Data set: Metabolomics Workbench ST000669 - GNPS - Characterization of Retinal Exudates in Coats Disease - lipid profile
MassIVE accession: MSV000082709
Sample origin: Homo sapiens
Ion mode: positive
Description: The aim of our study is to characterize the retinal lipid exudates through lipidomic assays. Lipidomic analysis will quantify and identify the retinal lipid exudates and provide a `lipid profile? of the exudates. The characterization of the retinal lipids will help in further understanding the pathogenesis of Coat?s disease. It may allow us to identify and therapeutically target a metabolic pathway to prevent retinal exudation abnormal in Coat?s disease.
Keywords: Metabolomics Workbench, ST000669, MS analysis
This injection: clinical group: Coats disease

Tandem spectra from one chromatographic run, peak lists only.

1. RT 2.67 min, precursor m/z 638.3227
#m/z, relative abundance
337.023, 84
338.027, 37
393.084, 73
394.089, 56
469.116, 22
470.121, 40
525.178, 88
526.181, 282
581.239, 161
582.244, 999
621.308, 37

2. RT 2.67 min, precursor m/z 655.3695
#m/z, relative abundance
337.023, 32
393.085, 32
394.089, 27
470.120, 21
525.178, 55
526.181, 120
581.240, 128
582.241, 381
637.302, 78
638.303, 999
639.312, 28

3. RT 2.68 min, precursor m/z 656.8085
#m/z, relative abundance
337.023, 26
393.086, 22
525.177, 44
526.183, 54
527.185, 89
581.242, 169
582.245, 113
583.247, 408
637.302, 428
638.303, 37
639.309, 999
640.312, 47
654.328, 53
656.811, 118

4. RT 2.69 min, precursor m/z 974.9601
#m/z, relative abundance
581.241, 141
582.247, 26
637.302, 999
638.308, 153
639.314, 88
640.313, 44
654.328, 172
655.331, 30
656.338, 20
659.284, 673
660.285, 34
966.437, 49
974.958, 816

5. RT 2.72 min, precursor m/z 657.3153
#m/z, relative abundance
525.181, 30
527.187, 38
528.189, 61
581.241, 84
582.245, 56
583.248, 107
584.249, 312
616.175, 21
637.305, 179
638.307, 137
639.309, 47
640.313, 999
654.328, 24

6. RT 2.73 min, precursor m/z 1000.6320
#m/z, relative abundance
151.095, 429
347.316, 559
364.284, 29
364.341, 999
637.294, 101
637.316, 53
643.329, 21
654.320, 34
659.287, 90
710.386, 40
1000.628, 536

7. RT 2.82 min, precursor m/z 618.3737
#m/z, relative abundance
88.113, 456
119.085, 20
337.236, 109
338.237, 88
339.252, 57
340.255, 46
531.267, 77
559.164, 43
618.378, 999

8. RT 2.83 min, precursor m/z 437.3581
#m/z, relative abundance
256.964, 202
274.970, 47
316.984, 38
317.017, 16
364.180, 13
377.017, 12
377.186, 12
377.229, 17
401.322, 15
402.343, 21
419.352, 30
420.257, 17
420.310, 11
437.359, 999

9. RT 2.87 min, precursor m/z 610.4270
#m/z, relative abundance
151.074, 486
175.077, 63
277.210, 42
279.233, 38
295.228, 39
355.069, 40
417.370, 743
441.377, 67
482.367, 145
557.385, 242
557.430, 35
575.463, 177
593.472, 78
610.427, 999

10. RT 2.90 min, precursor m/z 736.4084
#m/z, relative abundance
100.113, 74
140.068, 102
596.146, 26
616.170, 9
617.196, 18
618.175, 263
640.170, 27
674.381, 37
674.415, 41
676.244, 66
736.414, 999

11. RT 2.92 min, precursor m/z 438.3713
#m/z, relative abundance
59.062, 58
89.059, 262
123.117, 47
133.086, 266
177.106, 57
177.117, 57
239.150, 999
256.954, 69
257.963, 326
279.227, 36
305.242, 37
403.356, 258
421.292, 176
421.351, 498

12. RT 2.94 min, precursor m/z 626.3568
#m/z, relative abundance
88.112, 248
165.090, 37
166.091, 16
184.072, 13
283.261, 37
431.387, 26
433.369, 96
433.396, 41
609.270, 37
609.394, 154
609.413, 30
609.447, 34
609.489, 14
626.357, 999

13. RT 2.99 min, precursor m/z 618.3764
#m/z, relative abundance
88.113, 655
119.086, 23
337.234, 105
338.240, 115
339.250, 15
340.250, 15
531.275, 72
559.169, 46
600.457, 19
618.375, 999

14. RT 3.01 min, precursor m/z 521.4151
#m/z, relative abundance
59.060, 17
107.089, 28
223.169, 27
310.277, 96
349.313, 17
391.349, 54
486.395, 70
503.399, 163
504.384, 61
504.416, 204
519.770, 62
521.414, 999

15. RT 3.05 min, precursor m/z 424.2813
#m/z, relative abundance
85.064, 34
96.992, 46
222.129, 55
237.146, 300
239.149, 235
266.147, 91
297.256, 48
315.263, 33
323.225, 250
341.234, 103
383.250, 54
389.350, 146
407.322, 75
424.283, 999

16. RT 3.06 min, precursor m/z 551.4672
#m/z, relative abundance
104.102, 57
121.092, 61
141.050, 364
184.074, 284
279.241, 140
379.269, 609
379.290, 163
491.273, 494
533.430, 248
533.453, 736
534.273, 999
551.473, 687

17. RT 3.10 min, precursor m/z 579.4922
#m/z, relative abundance
59.061, 15
171.099, 51
279.238, 16
377.381, 18
439.190, 20
459.170, 53
519.185, 47
519.247, 64
525.462, 45
525.484, 36
543.462, 104
543.485, 29
561.488, 531
579.491, 999

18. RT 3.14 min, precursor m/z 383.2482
#m/z, relative abundance
309.210, 27
323.225, 999
341.235, 213
383.254, 199

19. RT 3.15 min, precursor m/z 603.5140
#m/z, relative abundance
104.108, 6
166.021, 7
291.104, 7
305.266, 14
321.261, 9
323.278, 171
439.206, 6
543.352, 10
585.477, 10
585.501, 7
603.508, 999

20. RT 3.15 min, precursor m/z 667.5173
#m/z, relative abundance
309.210, 205
323.225, 714
327.220, 42
341.236, 186
359.248, 19
383.251, 107
607.494, 599
625.514, 35
667.520, 999

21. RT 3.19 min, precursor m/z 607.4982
#m/z, relative abundance
323.226, 999
341.235, 213
481.220, 27
607.494, 877

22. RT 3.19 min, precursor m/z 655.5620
#m/z, relative abundance
59.062, 67
393.082, 23
525.159, 31
526.181, 102
581.243, 23
582.245, 341
638.309, 999
655.556, 528

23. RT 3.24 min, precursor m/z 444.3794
#m/z, relative abundance
59.062, 838
309.207, 24
310.212, 43
323.224, 97
324.229, 329
341.234, 26
342.240, 75
367.265, 18
384.248, 100
427.311, 18
444.378, 999

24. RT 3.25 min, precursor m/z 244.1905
#m/z, relative abundance
55.057, 242
67.055, 129
69.070, 108
81.070, 161
83.086, 141
95.087, 98
97.102, 145
101.009, 139
121.100, 125
143.055, 100
163.147, 428
181.159, 406
227.164, 661
244.188, 999

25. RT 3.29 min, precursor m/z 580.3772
#m/z, relative abundance
167.143, 108
219.174, 275
251.204, 72
418.390, 124
443.349, 168
520.335, 173
544.469, 283
545.418, 186
545.468, 301
562.385, 288
562.482, 845
563.434, 180
563.473, 999
580.381, 502

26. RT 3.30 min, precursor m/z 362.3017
#m/z, relative abundance
57.071, 39
71.086, 31
85.102, 27
95.084, 31
109.102, 23
123.117, 25
137.132, 21
235.241, 23
253.252, 254
271.262, 50
327.289, 999
345.299, 552

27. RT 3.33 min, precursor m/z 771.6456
#m/z, relative abundance
163.148, 163
173.134, 171
181.157, 143
193.158, 120
209.153, 80
211.167, 62
226.177, 92
227.162, 110
228.195, 300
244.190, 496
386.336, 135
413.261, 160
711.482, 743
771.637, 999

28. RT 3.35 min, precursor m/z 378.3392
#m/z, relative abundance
107.068, 24
149.012, 28
149.025, 112
150.031, 113
256.963, 331
257.966, 221
274.971, 152
282.996, 39
361.334, 415
378.343, 999

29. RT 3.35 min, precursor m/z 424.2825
#m/z, relative abundance
133.087, 38
149.020, 23
237.145, 108
239.149, 150
323.225, 999
341.233, 219
383.241, 109
389.342, 33
401.260, 37
407.331, 25
407.359, 25
424.285, 62

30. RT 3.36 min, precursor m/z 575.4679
#m/z, relative abundance
277.214, 23
278.222, 37
279.227, 35
280.236, 17
389.337, 47
460.359, 16
461.364, 21
516.300, 14
539.435, 26
540.432, 17
540.452, 34
557.455, 58
558.458, 135
575.460, 999

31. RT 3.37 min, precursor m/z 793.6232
#m/z, relative abundance
149.023, 137
219.172, 151
221.178, 214
228.194, 174
244.188, 150
250.179, 214
391.284, 661
408.310, 999
689.496, 189
733.405, 195
733.481, 255
776.579, 134
776.627, 134
793.633, 253

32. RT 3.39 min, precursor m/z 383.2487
#m/z, relative abundance
309.203, 33
323.194, 32
323.225, 999
323.313, 59
341.236, 194
383.250, 261

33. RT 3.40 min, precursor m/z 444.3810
#m/z, relative abundance
59.062, 981
59.083, 34
309.215, 95
310.214, 92
311.194, 41
315.178, 58
323.223, 123
324.232, 334
342.235, 21
383.244, 30
384.253, 130
409.405, 39
427.369, 32
444.378, 999

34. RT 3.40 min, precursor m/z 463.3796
#m/z, relative abundance
123.121, 41
125.065, 29
139.072, 25
177.089, 110
342.021, 58
403.358, 84
404.126, 31
405.232, 42
427.339, 49
427.362, 32
428.365, 49
445.366, 322
446.125, 33
463.378, 999

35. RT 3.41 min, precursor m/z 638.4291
#m/z, relative abundance
59.062, 246
165.030, 36
297.127, 45
298.121, 24
353.191, 39
354.199, 115
393.071, 28
394.085, 55
526.177, 32
526.223, 40
578.161, 63
582.286, 251
621.317, 61
638.423, 999

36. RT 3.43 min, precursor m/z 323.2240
#m/z, relative abundance
98.975, 46
104.999, 20
121.104, 33
159.002, 25
159.030, 6
177.050, 20
262.986, 129
323.226, 999

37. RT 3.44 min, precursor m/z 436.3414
#m/z, relative abundance
149.023, 630
167.035, 80
275.160, 154
279.169, 206
391.285, 999
401.340, 93

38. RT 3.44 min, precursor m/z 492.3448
#m/z, relative abundance
86.096, 12
102.128, 260
125.001, 16
163.014, 19
166.064, 11
251.042, 18
307.112, 32
363.173, 48
419.220, 9
419.239, 44
433.253, 13
433.277, 73
475.298, 75
492.345, 999

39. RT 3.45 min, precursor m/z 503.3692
#m/z, relative abundance
98.976, 13
118.094, 15
309.212, 47
323.227, 381
324.234, 18
341.238, 70
382.257, 33
383.247, 150
401.261, 27
401.270, 11
443.269, 183
485.363, 49
501.791, 12
503.372, 999

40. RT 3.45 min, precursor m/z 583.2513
#m/z, relative abundance
223.050, 15
237.104, 13
253.141, 10
283.108, 10
284.115, 21
296.102, 7
297.124, 172
299.140, 47
450.201, 13
461.258, 18
482.216, 13
523.221, 23
566.252, 186
583.254, 999

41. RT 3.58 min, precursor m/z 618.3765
#m/z, relative abundance
88.113, 213
119.088, 21
228.265, 29
391.274, 27
413.256, 27
441.314, 23
500.154, 42
558.163, 32
559.144, 51
559.170, 140
600.467, 20
601.383, 33
601.535, 46
618.376, 999

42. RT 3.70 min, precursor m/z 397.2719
#m/z, relative abundance
59.061, 40
88.115, 498
155.030, 675
173.044, 999
256.968, 248
285.153, 174
285.167, 436
303.170, 359
323.210, 278
341.222, 381
355.268, 729

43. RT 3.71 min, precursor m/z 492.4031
#m/z, relative abundance
86.099, 39
101.110, 24
102.128, 999
163.018, 47
251.046, 27
307.109, 55
363.170, 149
397.082, 25
419.222, 25
419.241, 69
432.257, 26
433.275, 39
475.295, 202
492.397, 323

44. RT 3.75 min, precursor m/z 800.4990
#m/z, relative abundance
59.062, 92
113.133, 32
149.023, 165
150.024, 34
167.034, 25
279.153, 29
280.163, 29
391.261, 29
391.282, 179
392.287, 347
393.290, 235
408.298, 28
590.266, 33
800.493, 999

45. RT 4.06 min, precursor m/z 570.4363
#m/z, relative abundance
133.063, 36
177.091, 449
255.236, 29
349.339, 21
371.218, 86
405.386, 18
489.466, 237
499.444, 56
507.483, 19
517.460, 225
535.470, 183
553.444, 35
553.482, 186
570.435, 999

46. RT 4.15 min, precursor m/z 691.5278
#m/z, relative abundance
184.073, 491
413.264, 24
419.306, 16
437.313, 231
465.342, 16
631.262, 14
631.396, 14
673.530, 48
691.537, 999

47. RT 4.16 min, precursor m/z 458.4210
#m/z, relative abundance
88.113, 999
137.128, 21
156.035, 34
173.041, 96
174.047, 36
283.256, 31
301.280, 63
398.296, 412
416.294, 83
416.322, 83
423.338, 168
441.353, 95

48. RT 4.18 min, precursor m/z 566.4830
#m/z, relative abundance
88.113, 116
147.115, 25
161.131, 42
184.069, 28
233.226, 21
243.210, 26
257.228, 38
259.242, 34
285.238, 31
369.350, 999
479.372, 33
548.379, 412

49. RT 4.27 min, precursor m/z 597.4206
#m/z, relative abundance
263.232, 11
281.248, 11
299.260, 10
317.178, 56
319.194, 14
498.466, 17
516.484, 81
526.466, 67
543.484, 11
544.478, 266
561.492, 10
562.492, 457
580.500, 274
597.425, 999

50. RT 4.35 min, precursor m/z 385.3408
#m/z, relative abundance
59.062, 98
145.099, 79
147.115, 102
159.115, 144
226.181, 98
255.217, 122
324.326, 98
326.336, 118
326.352, 133
344.356, 278
350.344, 76
367.344, 334
368.360, 611
385.342, 999

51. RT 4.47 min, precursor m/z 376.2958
#m/z, relative abundance
71.088, 97
98.976, 86
256.965, 999
267.271, 471
274.970, 48
341.303, 266
359.317, 273
372.261, 167
374.270, 167

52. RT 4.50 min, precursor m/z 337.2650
#m/z, relative abundance
59.060, 70
216.954, 534
303.302, 474
321.316, 325
337.269, 999

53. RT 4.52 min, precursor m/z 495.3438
#m/z, relative abundance
338.345, 32
374.272, 43
376.289, 605
394.301, 165
413.253, 52
413.270, 157
436.308, 999
437.299, 55

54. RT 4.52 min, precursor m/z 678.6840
#m/z, relative abundance
303.303, 31
304.309, 39
305.310, 45
321.316, 33
322.317, 108
323.318, 122
324.325, 43
338.341, 333
339.345, 775
340.347, 999
341.094, 75
341.352, 336
618.177, 27
678.682, 909

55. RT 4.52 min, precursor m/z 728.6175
#m/z, relative abundance
113.133, 41
149.023, 412
167.033, 134
261.147, 52
279.158, 140
391.283, 999

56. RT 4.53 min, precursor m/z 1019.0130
#m/z, relative abundance
343.350, 43
344.350, 999
681.683, 825
1019.015, 179

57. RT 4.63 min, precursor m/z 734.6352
#m/z, relative abundance
59.062, 24
173.042, 47
184.073, 26
285.167, 101
396.294, 26
396.393, 63
397.293, 999
397.399, 68
415.304, 178
616.173, 24
621.304, 30
734.625, 629

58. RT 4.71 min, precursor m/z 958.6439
#m/z, relative abundance
335.177, 32
509.185, 102
565.247, 131
621.307, 999
958.639, 292

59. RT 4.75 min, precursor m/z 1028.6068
#m/z, relative abundance
391.282, 23
509.185, 44
565.244, 90
621.308, 999
638.334, 380
1028.605, 127

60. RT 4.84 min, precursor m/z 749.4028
#m/z, relative abundance
87.056, 191
129.053, 38
129.102, 806
627.314, 20
643.294, 720
719.266, 37
749.397, 999

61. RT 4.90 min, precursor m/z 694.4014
#m/z, relative abundance
74.097, 102
184.073, 12
185.080, 6
509.186, 11
579.530, 164
621.307, 66
677.372, 16
694.397, 999

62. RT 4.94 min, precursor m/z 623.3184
#m/z, relative abundance
223.051, 28
224.055, 21
272.209, 17
279.112, 20
280.115, 26
336.181, 24
337.184, 18
454.123, 32
455.128, 41
510.186, 88
511.190, 179
566.251, 32
567.253, 147
623.315, 999

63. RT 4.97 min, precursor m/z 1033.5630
#m/z, relative abundance
413.266, 426
643.290, 769
1033.564, 999

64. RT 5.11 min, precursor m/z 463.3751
#m/z, relative abundance
149.044, 19
165.090, 55
166.084, 64
178.093, 19
191.101, 18
203.107, 34
205.120, 21
403.339, 24
403.365, 32
418.379, 19
428.363, 153
445.382, 349
446.150, 72
463.377, 999

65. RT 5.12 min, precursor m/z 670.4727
#m/z, relative abundance
119.086, 296
135.080, 48
239.232, 71
239.240, 109
385.293, 443
501.354, 335
519.363, 739
533.493, 49
629.314, 50
652.508, 54
653.385, 185
653.441, 790
653.477, 339
670.464, 999

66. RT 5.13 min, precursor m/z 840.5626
#m/z, relative abundance
337.276, 956
339.288, 553
340.294, 196
361.277, 169
363.288, 401
365.305, 157
387.289, 514
389.304, 999
651.531, 170
787.527, 940
805.521, 553
805.549, 483
823.534, 664
823.560, 282

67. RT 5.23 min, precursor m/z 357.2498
#m/z, relative abundance
86.097, 27
118.915, 25
162.949, 190
180.960, 85
236.234, 40
240.028, 27
264.273, 28
294.207, 59
338.973, 21
340.334, 21
340.347, 32
340.363, 110
348.244, 378
357.251, 999

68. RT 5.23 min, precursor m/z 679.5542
#m/z, relative abundance
59.063, 185
86.099, 16
125.000, 26
126.003, 10
184.073, 223
185.076, 169
186.078, 193
187.082, 79
592.481, 97
619.173, 86
619.209, 29
619.334, 22
676.548, 45
679.550, 999

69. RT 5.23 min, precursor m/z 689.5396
#m/z, relative abundance
184.073, 180
185.079, 46
219.174, 38
498.477, 97
514.455, 180
621.471, 98
622.478, 269
622.514, 36
638.447, 290
671.430, 57
671.508, 43
672.431, 38
681.552, 881
689.541, 999

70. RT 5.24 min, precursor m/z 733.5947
#m/z, relative abundance
184.073, 280
675.542, 999
733.597, 156

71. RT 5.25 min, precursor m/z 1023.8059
#m/z, relative abundance
184.072, 78
638.457, 141
638.490, 27
675.541, 668
676.544, 28
682.545, 17
683.552, 22
686.533, 51
697.487, 62
697.527, 517
698.510, 17
963.451, 47
1005.621, 20
1023.794, 999

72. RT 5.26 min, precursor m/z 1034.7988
#m/z, relative abundance
514.461, 28
638.452, 181
697.523, 999
698.531, 53
1034.793, 890

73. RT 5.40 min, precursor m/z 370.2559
#m/z, relative abundance
60.083, 9
86.096, 16
105.076, 12
118.921, 12
162.947, 224
180.961, 34
222.018, 76
239.144, 70
262.254, 153
264.262, 18
325.327, 10
361.237, 32
361.252, 239
370.259, 999

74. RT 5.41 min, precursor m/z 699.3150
#m/z, relative abundance
184.072, 405
514.460, 185
515.466, 296
516.463, 488
540.474, 134
638.455, 268
639.151, 217
639.436, 74
639.457, 230
640.463, 999
657.165, 75
664.468, 105
675.548, 144
697.526, 641

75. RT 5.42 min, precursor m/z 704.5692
#m/z, relative abundance
125.000, 10
184.073, 263
185.077, 119
186.078, 96
187.081, 19
648.496, 7
686.540, 7
701.534, 7
704.568, 999

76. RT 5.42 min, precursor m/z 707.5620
#m/z, relative abundance
261.108, 7
280.267, 7
461.788, 9
474.463, 11
492.468, 7
494.481, 15
500.479, 19
518.487, 31
524.502, 103
648.492, 186
677.984, 28
680.428, 6
705.315, 5
707.557, 999

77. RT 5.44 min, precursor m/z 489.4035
#m/z, relative abundance
59.063, 162
177.087, 40
406.241, 45
419.255, 46
489.406, 999

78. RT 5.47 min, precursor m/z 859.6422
#m/z, relative abundance
413.266, 999
469.365, 172
799.527, 32
859.638, 442

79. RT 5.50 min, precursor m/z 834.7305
#m/z, relative abundance
184.073, 42
388.354, 159
427.374, 34
469.364, 999
649.519, 34
774.520, 53
834.728, 158

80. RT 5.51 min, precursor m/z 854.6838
#m/z, relative abundance
149.023, 169
167.034, 46
261.148, 29
279.157, 55
391.284, 778
408.311, 54
429.372, 222
447.347, 88
464.401, 23
469.366, 21
470.370, 25
577.517, 999
836.616, 28
837.546, 143

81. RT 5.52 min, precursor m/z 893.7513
#m/z, relative abundance
165.090, 79
389.309, 52
390.310, 65
429.373, 666
430.375, 59
446.393, 48
447.383, 999
469.326, 49
469.364, 129
616.509, 21
616.533, 21
876.585, 43
893.751, 227

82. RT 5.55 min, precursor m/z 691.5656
#m/z, relative abundance
125.000, 10
184.073, 382
185.076, 129
186.077, 52
673.551, 10
691.565, 999

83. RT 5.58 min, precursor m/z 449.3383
#m/z, relative abundance
59.063, 922
164.110, 19
165.090, 30
166.094, 27
419.245, 22
431.383, 216
449.340, 999

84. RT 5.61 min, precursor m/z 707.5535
#m/z, relative abundance
184.071, 59
185.082, 12
186.078, 9
494.507, 15
524.502, 169
540.466, 12
648.493, 288
690.551, 13
690.578, 9
691.578, 13
701.536, 22
702.568, 9
705.309, 9
707.560, 999

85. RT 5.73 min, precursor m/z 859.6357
#m/z, relative abundance
413.266, 999
469.362, 151

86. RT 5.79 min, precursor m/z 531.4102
#m/z, relative abundance
57.072, 21
85.101, 13
105.001, 65
123.011, 15
273.187, 30
291.198, 25
345.206, 103
369.349, 17
453.341, 14
469.373, 21
470.369, 41
471.374, 277
513.401, 22
531.405, 999

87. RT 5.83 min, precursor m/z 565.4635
#m/z, relative abundance
59.063, 426
120.996, 188
193.016, 126
284.113, 135
287.140, 94
289.184, 166
418.331, 334
429.375, 208
489.390, 999
505.440, 118
530.427, 139
548.405, 637
550.389, 212
550.416, 536

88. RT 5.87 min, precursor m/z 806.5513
#m/z, relative abundance
184.072, 125
185.078, 6
588.346, 8
623.500, 16
747.487, 24
789.578, 9
806.558, 999

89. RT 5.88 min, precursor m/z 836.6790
#m/z, relative abundance
165.090, 235
184.074, 39
429.373, 252
446.402, 36
651.534, 999
653.505, 21
818.603, 27

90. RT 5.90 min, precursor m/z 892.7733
#m/z, relative abundance
165.092, 572
179.104, 35
205.129, 33
347.294, 43
429.373, 999
446.399, 292
447.380, 37
615.528, 29
725.575, 63
802.545, 25
834.608, 36
857.584, 34
875.574, 35
892.773, 405

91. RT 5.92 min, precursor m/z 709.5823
#m/z, relative abundance
184.073, 11
496.511, 11
520.508, 12
526.518, 136
650.509, 261
707.315, 6
709.582, 999
